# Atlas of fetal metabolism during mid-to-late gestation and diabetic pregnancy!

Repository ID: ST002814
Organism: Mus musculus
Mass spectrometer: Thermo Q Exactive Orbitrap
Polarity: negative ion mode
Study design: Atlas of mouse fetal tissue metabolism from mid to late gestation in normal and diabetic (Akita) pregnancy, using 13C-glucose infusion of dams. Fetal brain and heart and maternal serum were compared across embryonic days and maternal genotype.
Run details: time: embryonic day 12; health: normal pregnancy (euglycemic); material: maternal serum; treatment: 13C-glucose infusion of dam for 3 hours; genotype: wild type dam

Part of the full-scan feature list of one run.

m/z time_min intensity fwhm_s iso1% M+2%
359.0480 9.42 8.8e4 16 - -
182.9550 9.42 8.4e4 41 - -
313.0706 9.42 6.4e4 16 - -
823.0635 9.42 6.0e4 16 46 46
312.9070 9.42 5.5e4 25 - -
313.1699 9.42 5.4e4 16 - -
149.0075 9.42 4.3e4 13 - -
293.1337 9.42 3.5e4 25 - -
158.9423 9.42 3.1e4 13 - -
155.9693 9.42 2.3e4 16 - -
317.0539 9.42 2.1e4 13 - -
258.9769 9.47 1.9e5 13 - -
152.9846 9.47 1.1e5 19 - -
551.0662 9.47 5.0e4 13 - -
643.0868 9.47 4.9e4 16 - -
210.0233 9.47 4.8e4 13 - -
184.9327 9.47 4.0e4 86 - -
499.1029 9.52 2.6e5 9 - -
183.0289 9.52 1.1e5 58 - -
135.0435 9.52 5.4e4 16 - -
157.0199 9.57 4.3e5 31 - -
352.0128 9.63 3.0e5 18 - -
351.0132 9.63 2.9e5 15 - -
187.9816 9.63 1.5e5 12 - -
145.0286 9.68 3.7e5 24 - -
173.4953 9.68 2.8e5 21 - -
217.0817 9.68 2.8e5 17 - -
145.0267 9.68 2.7e5 21 - -
233.0763 9.68 2.7e5 17 - -
243.5063 9.68 2.6e5 24 - -
84.0075 9.68 2.5e5 407 - -
98.0230 9.68 1.8e5 24 - -
229.0813 9.68 1.7e5 15 - -
166.0062 9.68 1.5e5 15 - -
347.9997 9.73 4.1e5 30 - -
129.0652 9.73 3.9e5 17 - -
102.0179 9.73 3.9e5 21 - -
185.0552 9.73 3.9e5 17 - -
245.0770 9.73 3.4e5 21 - -
247.0556 9.73 3.3e5 17 - -
75.0071 9.73 3.1e5 33 - -
141.0652 9.73 2.9e5 17 - -
73.0213 9.73 2.9e5 21 - -
201.0502 9.73 2.6e5 17 - -
87.0303 9.73 2.3e5 21 - -
159.0758 9.73 2.2e5 14 - -
636.0837 9.73 2.2e5 27 58 -
640.0896 9.73 2.0e5 24 - -
145.7939 9.73 1.7e5 14 - -
265.0674 9.73 1.6e5 27 - -
115.0258 9.73 1.5e5 17 - -
123.0047 9.77 3.6e5 24 - -
123.0555 9.77 3.5e5 27 - -
145.0594 9.77 3.1e5 21 - -
123.0772 9.77 2.9e5 17 - -
497.0426 9.77 2.7e5 27 - -
145.0117 9.77 2.7e5 21 - -
132.0466 9.77 2.5e5 11 - -
123.5400 9.77 2.4e5 21 - -
583.5473 9.77 2.2e5 27 - -
171.0758 9.77 2.1e5 27 - -
145.5193 9.77 2.1e5 17 - -
496.0417 9.77 2.0e5 21 - -
223.4850 9.77 1.7e5 24 - -
228.0741 9.77 1.6e5 21 - -
176.5010 9.77 1.5e5 18 - -
80.0071 9.77 1.1e5 24 - -
189.0865 9.82 1.6e5 27 - -
477.0746 9.86 4.8e5 24 - -
145.0608 9.86 2.9e5 24 - -
184.9840 9.86 1.7e5 40 - -
182.9351 9.86 1.3e5 59 - -
182.9886 9.92 1.4e5 33 - -
480.0849 9.98 9.0e4 13 - -
168.0803 9.98 8.6e4 404 - -
96.9757 9.98 6.7e4 30 - -
321.0925 10.03 1.7e5 13 - -
703.1305 10.03 1.6e5 13 - -
280.2633 10.03 1.4e5 283 - -
391.0071 10.03 1.4e5 13 - -
391.0634 10.03 1.4e5 20 - -
168.9796 10.03 1.0e5 16 - -
201.1342 10.03 1.0e5 20 - -
133.0505 10.03 8.6e4 395 - -
502.1697 10.03 7.2e4 16 - -
101.0228 10.03 7.0e4 395 - -
501.1189 10.03 6.0e4 13 - -
278.2477 10.03 3.6e4 89 - -
341.9976 10.03 3.3e4 20 - -
184.9505 10.03 3.2e4 13 - -
190.0343 10.03 3.1e4 13 - -
430.9712 10.03 3.0e4 16 - -
160.0234 10.03 2.9e4 30 - -
431.0144 10.08 3.1e5 16 - -
165.0388 10.08 2.9e5 20 - -
449.0249 10.08 2.1e5 16 - -
313.0029 10.08 1.4e5 16 - -
239.1389 10.08 6.2e4 388 - -
103.9973 10.08 6.2e4 37 - -
661.0939 10.08 5.4e4 20 - -
